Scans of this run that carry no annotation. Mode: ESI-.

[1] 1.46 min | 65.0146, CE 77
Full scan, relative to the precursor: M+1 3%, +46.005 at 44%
65.0146[999], 64.0068[25]

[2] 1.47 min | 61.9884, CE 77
61.9885[999], 45.9935[64]

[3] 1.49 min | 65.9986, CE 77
65.9986[999], 44.3874[21],
42.1304[18], 41.4168[17],
53.4601[17]

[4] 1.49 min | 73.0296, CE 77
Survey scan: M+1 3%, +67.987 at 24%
73.0296[999], 72.9933[29]

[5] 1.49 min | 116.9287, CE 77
116.9286[999], 99.9260[309],
90.0099[58]

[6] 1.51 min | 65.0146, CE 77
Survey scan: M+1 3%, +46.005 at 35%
65.0146[999], 64.0068[29]

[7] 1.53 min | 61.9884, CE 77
61.9885[999], 45.9935[67]

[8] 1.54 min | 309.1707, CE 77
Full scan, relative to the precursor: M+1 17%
309.1729[999], 99.0088[815],
96.9600[670], 209.1552[570],
79.9573[436], 179.1080[293],
152.0849[257], 208.1094[212],
162.1049[158], 95.9526[138],
161.0971[117], 167.1075[102],
96.0896[87], 180.0799[86],
177.0894[83], 93.9142[80]

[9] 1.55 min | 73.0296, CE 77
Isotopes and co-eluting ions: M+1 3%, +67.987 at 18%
73.0296[999], 44.9983[12]

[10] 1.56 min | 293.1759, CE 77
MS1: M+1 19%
221.1549[999], 236.1057[769],
220.1471[499], 293.1781[90],
192.1159[64], 71.0139[61],
96.9602[60], 274.8817[40]

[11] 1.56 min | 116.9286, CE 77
116.9286[999], 99.9259[369],
90.0099[51]

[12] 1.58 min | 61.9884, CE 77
61.9884[999], 45.9935[66]

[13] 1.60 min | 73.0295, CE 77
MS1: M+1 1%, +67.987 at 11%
73.0296[999], 55.9193[6]

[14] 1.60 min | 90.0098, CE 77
90.0099[999], 43.9804[104],
65.0830[99]

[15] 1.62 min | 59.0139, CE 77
59.0139[999]

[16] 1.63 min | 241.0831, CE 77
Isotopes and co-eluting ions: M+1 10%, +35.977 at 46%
67.7397[999], 144.4751[935],
90.4001[834], 77.7433[804],
111.4705[802], 80.2475[797],
75.2792[793]

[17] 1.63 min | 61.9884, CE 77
61.9885[999], 45.9935[81]

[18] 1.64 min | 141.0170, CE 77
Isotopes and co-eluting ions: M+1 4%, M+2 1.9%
59.0139[999]

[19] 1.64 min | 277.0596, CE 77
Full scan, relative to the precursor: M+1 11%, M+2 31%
106.0413[999], 82.3002[733],
70.8160[614], 71.0306[573],
58.2893[519]

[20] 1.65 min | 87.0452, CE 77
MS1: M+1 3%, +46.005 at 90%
87.0453[999], 87.0085[62]

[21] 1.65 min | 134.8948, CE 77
134.8948[999], 99.9258[120],
69.9016[16]

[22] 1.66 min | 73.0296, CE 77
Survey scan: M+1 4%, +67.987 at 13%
73.0296[999]

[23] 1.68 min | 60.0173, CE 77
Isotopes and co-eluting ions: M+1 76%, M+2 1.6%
60.0173[999], 59.9855[12]

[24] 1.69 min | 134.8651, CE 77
134.8656[999], 99.9258[94],
65.9980[16], 53.0353[12]

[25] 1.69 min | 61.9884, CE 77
61.9885[999], 45.9935[76]

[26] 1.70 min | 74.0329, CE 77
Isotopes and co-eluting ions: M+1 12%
74.0330[999], 68.7536[71],
57.9692[67], 41.9985[65]

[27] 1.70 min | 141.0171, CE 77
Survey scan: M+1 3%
59.0139[999]

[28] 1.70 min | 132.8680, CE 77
132.8681[999], 65.0144[24],
65.9347[10]

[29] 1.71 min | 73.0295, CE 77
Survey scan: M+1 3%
73.0296[999]

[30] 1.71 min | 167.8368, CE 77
132.8681[999], 167.8371[102]

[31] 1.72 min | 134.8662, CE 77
134.8656[999], 99.9260[45]

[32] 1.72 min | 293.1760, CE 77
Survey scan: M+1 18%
221.1548[999], 236.1056[675],
220.1471[497], 293.1779[76],
192.1167[72], 71.0139[50],
96.9603[35], 193.1601[34]

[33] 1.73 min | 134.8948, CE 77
134.8946[999], 99.9256[134],
95.0051[31]

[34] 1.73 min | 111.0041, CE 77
41.9986[999]

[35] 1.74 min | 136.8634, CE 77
136.8631[999], 99.9255[32],
134.8642[26], 46.0476[26]

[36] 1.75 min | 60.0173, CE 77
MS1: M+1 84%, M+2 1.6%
60.0173[999], 59.9854[10]

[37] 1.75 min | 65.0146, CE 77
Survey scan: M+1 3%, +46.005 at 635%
65.0146[999], 64.0069[29]

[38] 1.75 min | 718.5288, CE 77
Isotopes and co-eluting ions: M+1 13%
253.2176[999], 255.2333[417],
78.9591[224], 281.2484[118],
152.9960[103], 282.2519[92],
283.2545[65], 284.2606[34],
140.0123[33]

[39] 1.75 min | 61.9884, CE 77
61.9884[999], 45.9935[65]

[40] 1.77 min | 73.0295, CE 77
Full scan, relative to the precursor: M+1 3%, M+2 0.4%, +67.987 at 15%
73.0296[999]

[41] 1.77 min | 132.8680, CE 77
132.8681[999], 65.0146[25]

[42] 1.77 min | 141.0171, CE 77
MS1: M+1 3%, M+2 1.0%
59.0139[999]

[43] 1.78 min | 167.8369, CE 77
132.8681[999], 167.8365[127]

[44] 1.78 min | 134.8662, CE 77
134.8655[999], 99.9258[32],
110.8520[11], 61.0095[9]

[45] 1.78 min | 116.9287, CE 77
116.9287[999], 99.9258[359],
93.1759[39], 51.7782[35]

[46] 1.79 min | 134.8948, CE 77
134.8945[999], 99.9258[127],
50.8721[31], 49.8842[30],
83.8464[29], 54.5365[29]

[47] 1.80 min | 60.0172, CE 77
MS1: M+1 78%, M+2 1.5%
60.0173[999], 59.9857[5]

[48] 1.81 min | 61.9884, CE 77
61.9885[999], 45.9935[67]

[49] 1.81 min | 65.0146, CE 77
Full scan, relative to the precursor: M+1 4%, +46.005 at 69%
65.0146[999], 64.0068[37]

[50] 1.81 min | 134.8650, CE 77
134.8656[999], 99.9260[55],
93.8914[12], 90.9401[11]

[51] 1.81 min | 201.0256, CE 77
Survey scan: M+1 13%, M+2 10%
59.0140[999], 201.0247[88],
85.0189[69]

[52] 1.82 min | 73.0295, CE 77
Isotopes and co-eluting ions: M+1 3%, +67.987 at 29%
73.0296[999], 42.0397[6]

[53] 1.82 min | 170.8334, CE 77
170.8339[999], 79.9576[501],
116.0610[383], 140.0870[364],
154.1231[361], 73.9171[333],
50.9488[311]

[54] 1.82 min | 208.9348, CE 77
82.0134[999], 146.0686[905],
76.8767[879], 49.9424[858],
74.9423[857], 103.8918[844],
130.0243[814], 134.0277[802],
69.0027[780], 199.7793[773],
128.9752[767], 52.0487[767],
56.9552[765], 125.0190[753],
128.1593[749], 90.0333[744],
51.9882[743], 76.8863[696],
102.9087[688], 121.1001[688],
47.9401[685], 115.8534[683]

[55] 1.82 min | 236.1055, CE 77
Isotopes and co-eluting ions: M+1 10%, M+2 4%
236.1056[999], 192.1162[845],
59.0140[739], 177.0922[470]

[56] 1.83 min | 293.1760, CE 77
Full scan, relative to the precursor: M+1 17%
221.1549[999], 236.1056[691],
220.1471[530], 192.1151[74],
71.0140[74], 293.1781[62]

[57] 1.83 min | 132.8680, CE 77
132.8681[999], 65.0140[12],
108.9623[9]

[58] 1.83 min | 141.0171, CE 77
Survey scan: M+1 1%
59.0139[999]

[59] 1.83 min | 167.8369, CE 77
132.8681[999], 167.8367[102]

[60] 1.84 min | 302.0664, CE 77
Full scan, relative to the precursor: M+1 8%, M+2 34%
74.9488[999], 236.4652[959],
62.4597[952], 87.7506[876],
287.9757[860], 210.4081[836]

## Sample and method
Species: Escherichia coli
MS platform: Thermo Orbitrap Exploris 240
Sample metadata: time: 2 h; treatment: untreated growth control; strain: clinical isolate; material: bacterial cell pellet; timepoint: 2h; sample source: E coli bacteria medium supernatant
Study: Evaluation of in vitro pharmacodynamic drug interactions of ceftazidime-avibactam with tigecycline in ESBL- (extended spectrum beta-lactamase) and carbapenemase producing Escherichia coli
